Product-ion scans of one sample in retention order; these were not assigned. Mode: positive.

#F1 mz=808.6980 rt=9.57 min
Mz=808.7010 ab=55
Mz=780.8138 ab=2
Mz=780.7866 ab=1
Mz=780.6829 ab=24
Mz=780.5504 ab=100
Mz=763.6400 ab=4
Mz=749.5088 ab=8
Mz=745.6215 ab=12
Mz=721.4757 ab=11
Mz=684.6266 ab=12
Mz=656.5952 ab=3
Mz=649.5837 ab=2
Mz=639.5712 ab=2
Mz=625.5154 ab=6
Mz=603.5308 ab=2
Mz=597.4856 ab=10
Mz=577.5186 ab=42
Mz=575.5056 ab=2
Mz=551.5040 ab=4
Mz=549.4857 ab=9
Mz=536.6098 ab=3
Mz=536.4320 ab=3
Mz=535.4348 ab=1
Mz=523.4699 ab=6
Mz=521.4594 ab=2
Mz=493.3395 ab=2
Mz=492.3358 ab=1
Mz=467.4046 ab=1
Mz=439.3749 ab=2
Mz=429.3748 ab=4
Mz=411.3517 ab=1
Mz=370.3567 ab=1
Mz=369.3510 ab=27
Mz=184.0732 ab=18
Mz=146.9821 ab=3
Mz=88.1129 ab=3

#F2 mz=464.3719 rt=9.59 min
Mz=279.1799 ab=10
Mz=279.1422 ab=10
Mz=279.1198 ab=3
Mz=279.0954 ab=59
Mz=237.0964 ab=19
Mz=237.0606 ab=32
Mz=219.0896 ab=26
Mz=219.0529 ab=32
Mz=195.0532 ab=68
Mz=195.0161 ab=87
Mz=177.0407 ab=30
Mz=177.0216 ab=11
Mz=177.0030 ab=19
Mz=176.0202 ab=6
Mz=171.1356 ab=16
Mz=171.0359 ab=14
Mz=149.0210 ab=100
Mz=121.0300 ab=7
Mz=74.0967 ab=37

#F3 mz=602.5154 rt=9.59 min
Mz=279.1781 ab=15
Mz=279.0912 ab=71
Mz=238.0693 ab=10
Mz=237.0947 ab=20
Mz=237.0697 ab=14
Mz=237.0562 ab=10
Mz=219.0957 ab=10
Mz=219.0840 ab=25
Mz=219.0564 ab=31
Mz=209.0732 ab=6
Mz=195.0576 ab=50
Mz=195.0161 ab=100
Mz=191.0684 ab=5
Mz=190.0433 ab=9
Mz=177.0398 ab=18
Mz=177.0080 ab=10
Mz=173.0547 ab=3
Mz=149.0233 ab=75
Mz=141.0683 ab=5
Mz=88.1115 ab=39

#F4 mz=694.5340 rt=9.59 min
Mz=694.5331 ab=40
Mz=602.4974 ab=35
Mz=579.5753 ab=2
Mz=579.5324 ab=100
Mz=407.2444 ab=4
Mz=280.1523 ab=5
Mz=279.1476 ab=16
Mz=279.1193 ab=5
Mz=279.0962 ab=3
Mz=279.0891 ab=12
Mz=237.1006 ab=15
Mz=237.0667 ab=17
Mz=235.0477 ab=2
Mz=219.0851 ab=20
Mz=219.0585 ab=20
Mz=212.1188 ab=18
Mz=209.0739 ab=6
Mz=195.0566 ab=28
Mz=195.0168 ab=17
Mz=194.0370 ab=1
Mz=191.0641 ab=8
Mz=177.0400 ab=15
Mz=177.0090 ab=2
Mz=165.1668 ab=1
Mz=149.0239 ab=20

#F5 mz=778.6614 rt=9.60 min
Mz=778.6606 ab=14
Mz=761.6324 ab=4
Mz=760.7274 ab=3
Mz=760.5795 ab=100
Mz=743.6171 ab=9
Mz=738.6597 ab=24
Mz=738.5809 ab=1
Mz=731.6064 ab=1
Mz=694.7003 ab=1
Mz=694.6160 ab=2
Mz=694.5311 ab=3
Mz=579.5352 ab=11
Mz=577.5104 ab=3
Mz=551.4996 ab=3
Mz=549.4880 ab=1
Mz=523.4728 ab=3
Mz=521.4551 ab=4
Mz=495.4412 ab=2
Mz=493.4226 ab=4
Mz=491.3372 ab=3
Mz=467.4068 ab=3
Mz=465.3930 ab=7
Mz=464.3730 ab=1
Mz=439.3753 ab=4
Mz=279.0906 ab=1
Mz=271.0451 ab=2
Mz=255.0537 ab=1
Mz=237.0587 ab=1
Mz=185.0750 ab=1
Mz=184.0725 ab=30

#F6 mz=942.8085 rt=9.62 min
Mz=942.8049 ab=100
Mz=907.7712 ab=87
Mz=864.8491 ab=4
Mz=864.7556 ab=43
Mz=864.7043 ab=83
Mz=864.5800 ab=3
Mz=847.7267 ab=5
Mz=847.6771 ab=4
Mz=806.7027 ab=11
Mz=806.5667 ab=28
Mz=801.6813 ab=11
Mz=786.5978 ab=30
Mz=778.6619 ab=2
Mz=760.5809 ab=7
Mz=743.6172 ab=3
Mz=651.5306 ab=7
Mz=645.5441 ab=2
Mz=625.5157 ab=12
Mz=623.5004 ab=13
Mz=605.5469 ab=38
Mz=604.5367 ab=3
Mz=603.5312 ab=6
Mz=599.4998 ab=2
Mz=597.4833 ab=6
Mz=591.4948 ab=21
Mz=579.5277 ab=5
Mz=578.5178 ab=3
Mz=577.5148 ab=25
Mz=567.4374 ab=3
Mz=565.4798 ab=20
Mz=551.5028 ab=5
Mz=549.4841 ab=2
Mz=545.4518 ab=4
Mz=543.4395 ab=4
Mz=519.4382 ab=4
Mz=285.2203 ab=5

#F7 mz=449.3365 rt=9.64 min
Mz=449.3389 ab=3
Mz=436.3385 ab=21
Mz=391.2830 ab=13
Mz=383.3304 ab=53
Mz=383.3060 ab=5
Mz=279.1498 ab=7
Mz=209.0777 ab=2
Mz=191.0705 ab=2
Mz=167.0311 ab=12
Mz=161.1265 ab=1
Mz=157.1163 ab=4
Mz=149.0234 ab=38
Mz=147.1182 ab=1
Mz=121.0210 ab=2
Mz=59.0626 ab=100

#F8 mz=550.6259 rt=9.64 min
Mz=550.6274 ab=100
Mz=449.3679 ab=4
Mz=449.3370 ab=7
Mz=436.3413 ab=6
Mz=391.3258 ab=2
Mz=391.2865 ab=14
Mz=383.3301 ab=53
Mz=308.0013 ab=3
Mz=279.1596 ab=1
Mz=261.1830 ab=2
Mz=247.2372 ab=2
Mz=209.0843 ab=2
Mz=191.0667 ab=2
Mz=167.0333 ab=5
Mz=149.0225 ab=22

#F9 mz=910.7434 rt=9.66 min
Mz=910.7476 ab=46
Mz=893.7215 ab=6
Mz=892.7974 ab=1
Mz=884.7261 ab=42
Mz=884.5681 ab=2
Mz=884.5184 ab=1
Mz=875.7106 ab=2
Mz=867.7142 ab=2
Mz=867.6906 ab=2
Mz=866.7200 ab=100
Mz=849.6941 ab=14
Mz=845.6556 ab=18
Mz=840.7087 ab=15
Mz=831.6927 ab=2
Mz=784.5970 ab=2
Mz=769.6345 ab=1
Mz=764.6704 ab=1
Mz=625.5220 ab=3
Mz=623.4965 ab=4
Mz=601.5144 ab=10
Mz=599.5005 ab=21
Mz=597.4839 ab=12
Mz=595.4692 ab=8
Mz=589.4700 ab=1
Mz=579.5355 ab=1
Mz=577.5149 ab=1
Mz=575.5009 ab=11
Mz=573.4833 ab=11
Mz=571.4698 ab=17
Mz=569.6464 ab=1
Mz=569.4537 ab=11
Mz=567.4349 ab=1
Mz=547.4718 ab=1
Mz=337.2708 ab=2
Mz=184.0713 ab=1
Mz=88.1122 ab=1

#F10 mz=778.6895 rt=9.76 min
Mz=778.6865 ab=33
Mz=761.6220 ab=3
Mz=760.8643 ab=2
Mz=760.7455 ab=1
Mz=760.5791 ab=100
Mz=758.1579 ab=1
Mz=743.6141 ab=10
Mz=651.6024 ab=1
Mz=577.5166 ab=2
Mz=575.5017 ab=3
Mz=561.4832 ab=2
Mz=549.4836 ab=1
Mz=540.5226 ab=2
Mz=533.4554 ab=2
Mz=522.5195 ab=3
Mz=521.4518 ab=2
Mz=519.4380 ab=2
Mz=507.4400 ab=2
Mz=507.3416 ab=2
Mz=505.4253 ab=4
Mz=491.3380 ab=2
Mz=481.4230 ab=3
Mz=479.4101 ab=1
Mz=279.0949 ab=5
Mz=271.0442 ab=2
Mz=239.0566 ab=1
Mz=237.0609 ab=1
Mz=227.0228 ab=1
Mz=219.0893 ab=1
Mz=219.0579 ab=4
Mz=195.0530 ab=2
Mz=195.0158 ab=3
Mz=185.0758 ab=2
Mz=184.0724 ab=40
Mz=177.0428 ab=2
Mz=149.0220 ab=2

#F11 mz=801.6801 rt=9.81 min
Mz=801.6765 ab=22
Mz=740.6741 ab=100
Mz=738.3276 ab=1
Mz=579.5353 ab=1
Mz=551.4967 ab=15
Mz=523.4707 ab=43
Mz=495.4381 ab=49
Mz=467.4072 ab=70
Mz=449.3362 ab=3
Mz=439.3773 ab=4
Mz=239.2364 ab=1
Mz=211.2049 ab=2
Mz=184.0721 ab=9
Mz=183.1724 ab=1

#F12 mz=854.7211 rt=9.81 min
Mz=854.7125 ab=52
Mz=837.6918 ab=4
Mz=836.7735 ab=2
Mz=801.7633 ab=1
Mz=801.6804 ab=29
Mz=740.6736 ab=100
Mz=740.5674 ab=1
Mz=738.2797 ab=1
Mz=599.5227 ab=2
Mz=599.5018 ab=2
Mz=597.4883 ab=4
Mz=573.5009 ab=1
Mz=559.4705 ab=2
Mz=557.4507 ab=2
Mz=551.5001 ab=11
Mz=535.4721 ab=2
Mz=533.4587 ab=2
Mz=523.4711 ab=33
Mz=495.4379 ab=42
Mz=467.4077 ab=53
Mz=464.3688 ab=1
Mz=439.3776 ab=2
Mz=337.2797 ab=1
Mz=239.2343 ab=1
Mz=219.1736 ab=1
Mz=184.0718 ab=18

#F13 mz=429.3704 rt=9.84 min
Mz=429.3683 ab=96
Mz=383.3323 ab=100
Mz=383.1064 ab=8
Mz=215.1371 ab=8
Mz=205.1181 ab=2
Mz=201.1274 ab=6
Mz=177.0858 ab=4
Mz=165.0892 ab=51
Mz=163.1182 ab=17
Mz=159.1129 ab=5
Mz=157.1031 ab=4
Mz=151.1703 ab=4
Mz=149.0943 ab=34
Mz=145.0992 ab=2
Mz=139.0776 ab=7
Mz=137.0941 ab=12
Mz=135.1157 ab=5
Mz=135.0879 ab=5
Mz=88.1125 ab=3
Mz=71.0887 ab=2
Mz=71.0833 ab=4
Mz=57.0707 ab=2

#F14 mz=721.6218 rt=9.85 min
Mz=721.6197 ab=84
Mz=663.6025 ab=6
Mz=663.5729 ab=11
Mz=663.5574 ab=18
Mz=663.4520 ab=22
Mz=495.2615 ab=8
Mz=429.3745 ab=100
Mz=383.3287 ab=72
Mz=369.3539 ab=100
Mz=303.2368 ab=3
Mz=295.2485 ab=3
Mz=295.2227 ab=6
Mz=277.8836 ab=3
Mz=277.2200 ab=15
Mz=243.2070 ab=5
Mz=243.1673 ab=5
Mz=233.2247 ab=3
Mz=219.2053 ab=5
Mz=219.1403 ab=10
Mz=215.1714 ab=7
Mz=205.1167 ab=4
Mz=191.1773 ab=4
Mz=191.0987 ab=4
Mz=187.1036 ab=3
Mz=185.1271 ab=4
Mz=179.1786 ab=4
Mz=175.1506 ab=5
Mz=167.1040 ab=3
Mz=165.0901 ab=30
Mz=163.1095 ab=7
Mz=149.0921 ab=4
Mz=147.1189 ab=12
Mz=139.0768 ab=3
Mz=135.1167 ab=11
Mz=133.1046 ab=4
Mz=59.0624 ab=48

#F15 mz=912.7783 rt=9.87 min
Mz=912.7713 ab=100
Mz=909.7610 ab=100
Mz=895.7333 ab=11
Mz=894.7499 ab=12
Mz=877.7259 ab=9
Mz=859.7106 ab=1
Mz=625.5163 ab=5
Mz=615.4924 ab=1
Mz=613.4773 ab=3
Mz=603.5291 ab=12
Mz=601.5148 ab=40
Mz=599.4995 ab=17
Mz=597.4838 ab=22
Mz=595.4672 ab=1
Mz=577.5161 ab=1
Mz=575.4996 ab=2
Mz=339.2896 ab=1
Mz=88.1128 ab=5

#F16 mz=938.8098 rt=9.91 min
Mz=938.8069 ab=55
Mz=935.7763 ab=100
Mz=935.6580 ab=2
Mz=923.7776 ab=26
Mz=923.7061 ab=57
Mz=920.8377 ab=1
Mz=899.7059 ab=52
Mz=627.5266 ab=1
Mz=625.5135 ab=1
Mz=619.4598 ab=1
Mz=88.1134 ab=12
Mz=59.0622 ab=1

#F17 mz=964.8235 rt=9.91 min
Mz=964.8302 ab=100
Mz=959.8924 ab=1
Mz=959.7776 ab=43
Mz=959.6695 ab=5
Mz=959.5786 ab=1
Mz=956.7192 ab=1
Mz=938.8083 ab=58
Mz=938.6733 ab=2
Mz=935.8712 ab=1
Mz=935.7773 ab=60
Mz=923.7827 ab=18
Mz=923.7053 ab=35
Mz=921.7516 ab=2
Mz=901.6981 ab=1
Mz=899.7053 ab=44
Mz=874.7246 ab=1
Mz=874.6866 ab=2
Mz=627.5337 ab=2
Mz=625.5123 ab=2
Mz=623.4948 ab=1
Mz=619.4559 ab=1
Mz=603.5300 ab=1
Mz=577.5157 ab=1
Mz=88.1133 ab=27

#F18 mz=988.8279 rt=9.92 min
Mz=988.8306 ab=28
Mz=964.8268 ab=100
Mz=964.7291 ab=4
Mz=964.6434 ab=3
Mz=959.8367 ab=3
Mz=959.7808 ab=21
Mz=959.7087 ab=2
Mz=959.6575 ab=3
Mz=938.8085 ab=40
Mz=938.6442 ab=1
Mz=935.7770 ab=45
Mz=925.5316 ab=1
Mz=923.7802 ab=12
Mz=923.7476 ab=1
Mz=923.7048 ab=24
Mz=899.7070 ab=32
Mz=874.6944 ab=2
Mz=603.5332 ab=1
Mz=88.1131 ab=5

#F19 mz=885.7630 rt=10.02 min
Mz=885.7563 ab=78
Mz=870.7471 ab=9
Mz=853.7197 ab=15
Mz=835.7105 ab=3
Mz=601.5150 ab=6
Mz=599.4995 ab=65
Mz=597.4830 ab=22
Mz=575.5001 ab=29
Mz=573.4845 ab=100
Mz=571.4698 ab=12
Mz=337.2734 ab=2
Mz=319.2600 ab=1
Mz=311.2591 ab=1
Mz=263.2358 ab=3
Mz=261.2196 ab=2
Mz=245.2254 ab=1
Mz=237.2211 ab=1
Mz=59.0631 ab=9

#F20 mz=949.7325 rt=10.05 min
Mz=949.7233 ab=74
Mz=932.7603 ab=2
Mz=920.7637 ab=100
Mz=903.7366 ab=17
Mz=885.7214 ab=2
Mz=651.5256 ab=1
Mz=649.5167 ab=4
Mz=647.4998 ab=5
Mz=625.5144 ab=9
Mz=623.4974 ab=29
Mz=621.4848 ab=8
Mz=601.5140 ab=20
Mz=599.4992 ab=50
Mz=597.4789 ab=2
Mz=575.4998 ab=6
Mz=573.4832 ab=7
Mz=339.2873 ab=2
Mz=337.2725 ab=5
Mz=287.2358 ab=2
Mz=269.2260 ab=1
Mz=263.2369 ab=1
Mz=203.1794 ab=1

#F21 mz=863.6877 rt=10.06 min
Mz=863.6945 ab=70
Mz=806.7191 ab=100
Mz=806.5651 ab=14
Mz=589.5184 ab=3
Mz=578.5218 ab=2
Mz=577.5191 ab=4
Mz=576.5049 ab=2
Mz=575.5020 ab=7
Mz=563.5001 ab=4
Mz=561.4859 ab=16
Mz=552.5094 ab=2
Mz=551.5057 ab=2
Mz=549.4855 ab=9
Mz=547.4693 ab=15
Mz=537.4902 ab=2
Mz=535.4700 ab=10
Mz=533.4528 ab=11
Mz=523.4724 ab=1
Mz=522.5289 ab=1
Mz=521.4515 ab=5
Mz=519.4368 ab=2
Mz=509.4543 ab=19
Mz=507.4379 ab=8
Mz=197.0805 ab=5
Mz=184.0730 ab=2

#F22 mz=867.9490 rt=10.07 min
Mz=863.6960 ab=100
Mz=846.7355 ab=1
Mz=831.6663 ab=1
Mz=806.7926 ab=1
Mz=806.7194 ab=63
Mz=806.5674 ab=11
Mz=789.6909 ab=1
Mz=788.7721 ab=1
Mz=762.5842 ab=1
Mz=595.4673 ab=1
Mz=589.5228 ab=3
Mz=578.5214 ab=3
Mz=577.5164 ab=3
Mz=576.5056 ab=4
Mz=575.4999 ab=4
Mz=564.8013 ab=1
Mz=563.5040 ab=2
Mz=561.4852 ab=8
Mz=552.5054 ab=4
Mz=551.5015 ab=4
Mz=550.4839 ab=1
Mz=549.4865 ab=5
Mz=547.4700 ab=9
Mz=537.4813 ab=2
Mz=535.4706 ab=6
Mz=533.5163 ab=1
Mz=533.4576 ab=5
Mz=523.4622 ab=3
Mz=521.4502 ab=3
Mz=519.4434 ab=2
Mz=509.4540 ab=11
Mz=507.4378 ab=4
Mz=313.2725 ab=1
Mz=197.0798 ab=7

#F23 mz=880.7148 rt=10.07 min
Mz=880.7253 ab=100
Mz=868.7323 ab=4
Mz=867.7910 ab=1
Mz=867.6819 ab=6
Mz=863.6960 ab=45
Mz=845.6824 ab=2
Mz=831.6600 ab=1
Mz=806.7198 ab=19
Mz=806.5724 ab=2
Mz=781.6080 ab=1
Mz=667.6169 ab=1
Mz=577.5194 ab=1
Mz=576.5067 ab=1
Mz=575.5017 ab=1
Mz=561.4890 ab=2
Mz=552.5109 ab=1
Mz=549.4890 ab=1
Mz=547.4697 ab=2
Mz=535.4709 ab=1
Mz=533.4527 ab=1
Mz=509.4586 ab=2
Mz=263.1274 ab=2
Mz=251.1282 ab=1
Mz=237.1114 ab=2
Mz=231.1015 ab=1
Mz=203.1793 ab=1
Mz=197.0806 ab=28
Mz=191.1788 ab=1
Mz=189.1637 ab=1
Mz=184.0719 ab=1
Mz=177.1637 ab=1
Mz=163.1479 ab=1
Mz=161.1328 ab=1
Mz=149.1317 ab=2
Mz=135.1162 ab=1
Mz=123.1163 ab=1

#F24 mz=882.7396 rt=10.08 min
Mz=882.7496 ab=100
Mz=880.8251 ab=1
Mz=880.7235 ab=61
Mz=868.7350 ab=1
Mz=867.6908 ab=1
Mz=865.7128 ab=9
Mz=864.8129 ab=6
Mz=863.6916 ab=17
Mz=845.6832 ab=1
Mz=806.7172 ab=4
Mz=625.5187 ab=1
Mz=623.4989 ab=3
Mz=611.4986 ab=1
Mz=601.5194 ab=2
Mz=599.4999 ab=2
Mz=597.4855 ab=3
Mz=589.5124 ab=1
Mz=587.4996 ab=3
Mz=585.4862 ab=4
Mz=584.5750 ab=1
Mz=583.4713 ab=1
Mz=575.5010 ab=1
Mz=573.4811 ab=1
Mz=563.5005 ab=2
Mz=561.4864 ab=11
Mz=559.4672 ab=1
Mz=339.2889 ab=1
Mz=337.2715 ab=1
Mz=287.2356 ab=1
Mz=269.2265 ab=1
Mz=262.2519 ab=1
Mz=237.1130 ab=1
Mz=203.1790 ab=1
Mz=198.0837 ab=2
Mz=197.0806 ab=10
Mz=184.0732 ab=1

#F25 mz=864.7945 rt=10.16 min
Mz=864.7844 ab=74
Mz=847.7312 ab=2
Mz=820.7364 ab=11
Mz=803.7037 ab=1
Mz=605.5439 ab=1
Mz=603.5311 ab=8
Mz=591.4938 ab=2
Mz=579.5287 ab=3
Mz=577.5159 ab=35
Mz=575.5003 ab=95
Mz=551.5009 ab=7
Mz=549.4852 ab=43
Mz=547.4698 ab=100
Mz=523.4695 ab=84
Mz=521.4539 ab=37
Mz=313.2731 ab=2
Mz=285.2419 ab=1
Mz=265.2518 ab=1
Mz=263.2364 ab=2
Mz=239.2372 ab=2
Mz=237.2213 ab=1
Mz=211.2050 ab=2
Mz=88.1127 ab=11

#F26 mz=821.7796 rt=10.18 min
Mz=819.1010 ab=4
Mz=804.7104 ab=5
Mz=786.7000 ab=1
Mz=604.5358 ab=5
Mz=603.5321 ab=2
Mz=578.5192 ab=11
Mz=577.5164 ab=4
Mz=576.5050 ab=92
Mz=575.5018 ab=35
Mz=552.5042 ab=4
Mz=551.5013 ab=2
Mz=550.4898 ab=34
Mz=549.4854 ab=16
Mz=548.4738 ab=100
Mz=547.4708 ab=47
Mz=524.4738 ab=77
Mz=523.4706 ab=42
Mz=522.4584 ab=27
Mz=521.4551 ab=15
Mz=520.4423 ab=1
Mz=313.2718 ab=1
Mz=264.2392 ab=1
Mz=263.2362 ab=2
Mz=211.2050 ab=1

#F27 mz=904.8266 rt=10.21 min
Mz=904.8213 ab=33
Mz=858.7515 ab=100
Mz=841.7235 ab=9
Mz=840.8156 ab=4
Mz=603.5317 ab=2
Mz=601.5159 ab=10
Mz=599.5013 ab=15
Mz=587.5012 ab=4
Mz=585.4835 ab=5
Mz=577.5226 ab=2
Mz=575.5014 ab=3
Mz=573.4869 ab=4
Mz=563.5018 ab=5
Mz=561.4854 ab=25
Mz=559.4698 ab=6
Mz=537.4869 ab=2
Mz=102.1284 ab=8

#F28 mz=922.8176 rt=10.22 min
Mz=919.8211 ab=6
Mz=905.7565 ab=70
Mz=904.8197 ab=1
Mz=904.7394 ab=7
Mz=887.7441 ab=5
Mz=858.7518 ab=2
Mz=651.5320 ab=5
Mz=649.5177 ab=49
Mz=627.5327 ab=4
Mz=625.5173 ab=74
Mz=623.5025 ab=34
Mz=603.5317 ab=5
Mz=601.5168 ab=100
Mz=599.5015 ab=11
Mz=577.5130 ab=4
Mz=576.5055 ab=2
Mz=575.5021 ab=52
Mz=573.4846 ab=3
Mz=369.2777 ab=1
Mz=339.2892 ab=6
Mz=337.2739 ab=7
Mz=313.2553 ab=9
Mz=295.2416 ab=3
Mz=287.2369 ab=6
Mz=269.2260 ab=4
Mz=263.2368 ab=2
Mz=215.1790 ab=1
Mz=203.1792 ab=3
Mz=201.1635 ab=2

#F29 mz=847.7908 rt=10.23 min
Mz=845.0369 ab=6
Mz=830.7288 ab=31
Mz=812.7182 ab=6
Mz=782.7195 ab=3
Mz=782.5677 ab=4
Mz=604.5345 ab=4
Mz=603.5316 ab=2
Mz=602.5211 ab=54
Mz=601.5176 ab=20
Mz=578.5208 ab=12
Mz=577.5168 ab=6
Mz=576.5038 ab=86
Mz=575.5008 ab=44
Mz=574.4885 ab=100
Mz=573.4855 ab=55
Mz=552.5062 ab=18
Mz=551.5013 ab=10
Mz=550.4880 ab=96
Mz=549.4856 ab=58
Mz=548.4740 ab=54
Mz=547.4709 ab=30
Mz=537.4884 ab=1
Mz=524.4719 ab=1
Mz=523.4697 ab=2
Mz=509.4539 ab=2
Mz=339.2886 ab=1
Mz=314.2768 ab=2
Mz=313.2723 ab=3
Mz=311.2577 ab=1
Mz=264.2395 ab=1
Mz=263.2363 ab=3
Mz=261.2200 ab=1
Mz=239.2359 ab=1
Mz=237.2202 ab=1

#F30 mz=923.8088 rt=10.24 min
Mz=920.8160 ab=8
Mz=916.8246 ab=33
Mz=906.7592 ab=71
Mz=888.7461 ab=5
Mz=887.7759 ab=7
Mz=884.7628 ab=8
Mz=652.5359 ab=3
Mz=650.5184 ab=25
Mz=649.5160 ab=9
Mz=628.5343 ab=3
Mz=626.5197 ab=48
Mz=625.5159 ab=21
Mz=624.5042 ab=36
Mz=623.4992 ab=17
Mz=604.5336 ab=12
Mz=603.5316 ab=8
Mz=602.5204 ab=100
Mz=601.5163 ab=51
Mz=600.5040 ab=7
Mz=599.4989 ab=7
Mz=578.5186 ab=6
Mz=577.5148 ab=4
Mz=576.5032 ab=25
Mz=575.5007 ab=19
Mz=340.2902 ab=4
Mz=339.2875 ab=7
Mz=338.2753 ab=3
Mz=337.2726 ab=6
Mz=313.2530 ab=5
Mz=288.2386 ab=3
Mz=287.2354 ab=7
Mz=269.2259 ab=4
Mz=203.1775 ab=5

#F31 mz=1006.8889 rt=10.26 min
Mz=1006.8798 ab=15
Mz=930.8456 ab=84
Mz=930.7510 ab=19
Mz=927.8116 ab=27
Mz=927.7376 ab=100
Mz=923.7874 ab=21
Mz=906.7627 ab=3
Mz=647.4926 ab=1
Mz=626.5204 ab=1
Mz=625.5165 ab=1
Mz=624.5044 ab=2
Mz=623.5046 ab=1
Mz=602.5240 ab=4
Mz=601.5175 ab=2
Mz=576.5076 ab=1
Mz=102.1285 ab=3

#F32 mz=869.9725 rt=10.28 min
Mz=866.8248 ab=52
Mz=866.7292 ab=71
Mz=866.5938 ab=2
Mz=853.7042 ab=3
Mz=848.8472 ab=2
Mz=820.3781 ab=1
Mz=811.5570 ab=1
Mz=808.7346 ab=100
Mz=808.5840 ab=20
Mz=791.7173 ab=2
Mz=782.5729 ab=4
Mz=749.5173 ab=2
Mz=625.5049 ab=3
Mz=603.5323 ab=4
Mz=599.5078 ab=2
Mz=597.4785 ab=1
Mz=593.5117 ab=1
Mz=591.5246 ab=2
Mz=586.5909 ab=7
Mz=579.5298 ab=4
Mz=577.5211 ab=10
Mz=575.5033 ab=2
Mz=573.4916 ab=2
Mz=565.5200 ab=4
Mz=563.5016 ab=20
Mz=551.5018 ab=9
Mz=549.4835 ab=31
Mz=537.4874 ab=17
Mz=535.4697 ab=33
Mz=523.4741 ab=9
Mz=521.4582 ab=4
Mz=509.4559 ab=17
Mz=313.2704 ab=3
Mz=264.2670 ab=7
Mz=262.2511 ab=1
Mz=184.0737 ab=4

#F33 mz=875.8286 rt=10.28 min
Mz=872.9777 ab=6
Mz=866.8234 ab=4
Mz=866.7273 ab=6
Mz=858.7543 ab=69
Mz=840.7435 ab=6
Mz=808.7342 ab=9
Mz=604.5295 ab=15
Mz=603.5265 ab=16
Mz=602.5159 ab=70
Mz=601.5111 ab=68
Mz=600.5062 ab=29
Mz=599.5016 ab=6
Mz=580.5285 ab=12
Mz=579.5249 ab=16
Mz=578.5147 ab=83
Mz=577.5112 ab=100
Mz=576.5048 ab=75
Mz=575.4979 ab=39
Mz=574.4913 ab=14
Mz=573.4859 ab=3

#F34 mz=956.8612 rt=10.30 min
Mz=956.8615 ab=79
Mz=942.8453 ab=100
Mz=939.7666 ab=2
Mz=877.7225 ab=8
Mz=102.1285 ab=29

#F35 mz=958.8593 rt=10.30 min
Mz=958.8676 ab=35
Mz=956.8609 ab=100
Mz=956.7150 ab=1
Mz=942.8449 ab=49
Mz=939.7614 ab=3
Mz=877.7158 ab=3
Mz=103.1312 ab=2
Mz=102.1281 ab=9

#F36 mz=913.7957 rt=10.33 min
Mz=913.7930 ab=100
Mz=898.7764 ab=3
Mz=896.7681 ab=1
Mz=895.8521 ab=1
Mz=881.7523 ab=5
Mz=863.7416 ab=1
Mz=633.6336 ab=1
Mz=627.5302 ab=1
Mz=625.5142 ab=5
Mz=616.5306 ab=1
Mz=613.8879 ab=1
Mz=610.8670 ab=1
Mz=609.8638 ab=1
Mz=603.5297 ab=9
Mz=601.5148 ab=32
Mz=599.4996 ab=24
Mz=597.4844 ab=3
Mz=577.5161 ab=2
Mz=575.4987 ab=4
Mz=339.2869 ab=1
Mz=337.2709 ab=1
Mz=265.2511 ab=1
Mz=263.2351 ab=1
Mz=59.0626 ab=8

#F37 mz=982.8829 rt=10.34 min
Mz=982.8747 ab=77
Mz=965.7255 ab=1
Mz=914.3209 ab=3
Mz=913.7930 ab=100
Mz=895.8648 ab=1
Mz=609.8618 ab=2
Mz=601.5176 ab=3
Mz=599.5003 ab=2
Mz=102.1282 ab=20

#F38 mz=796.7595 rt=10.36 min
Mz=662.5842 ab=2
Mz=579.5322 ab=3
Mz=551.5018 ab=46
Mz=523.4703 ab=100
Mz=495.4384 ab=4
Mz=369.3507 ab=5
Mz=239.2363 ab=1

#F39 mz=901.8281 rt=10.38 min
Mz=898.9055 ab=4
Mz=884.7709 ab=33
Mz=866.7594 ab=4
Mz=860.7664 ab=29
Mz=628.5295 ab=6
Mz=627.5244 ab=6
Mz=606.5429 ab=3
Mz=605.5401 ab=4
Mz=604.5345 ab=56
Mz=603.5289 ab=38
Mz=602.5205 ab=100
Mz=601.5152 ab=60
Mz=600.5047 ab=11
Mz=599.4988 ab=4
Mz=597.8619 ab=3
Mz=587.5014 ab=5
Mz=580.5253 ab=7
Mz=579.5230 ab=9
Mz=578.5184 ab=8
Mz=577.5099 ab=5
Mz=576.5045 ab=3
Mz=575.4980 ab=6
Mz=563.5004 ab=9
Mz=561.4854 ab=7

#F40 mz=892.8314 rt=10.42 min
Mz=892.8257 ab=39
Mz=886.7828 ab=100
Mz=869.7560 ab=9
Mz=868.8480 ab=7
Mz=851.7384 ab=1
Mz=613.5153 ab=2
Mz=612.6022 ab=1
Mz=603.5315 ab=1
Mz=601.5167 ab=12
Mz=599.5020 ab=16
Mz=591.5320 ab=5
Mz=589.5165 ab=29
Mz=587.5010 ab=14
Mz=577.5162 ab=3
Mz=575.5032 ab=2
Mz=563.5012 ab=1
Mz=88.1130 ab=7

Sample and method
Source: Homo sapiens
Material: plasma
Dataset: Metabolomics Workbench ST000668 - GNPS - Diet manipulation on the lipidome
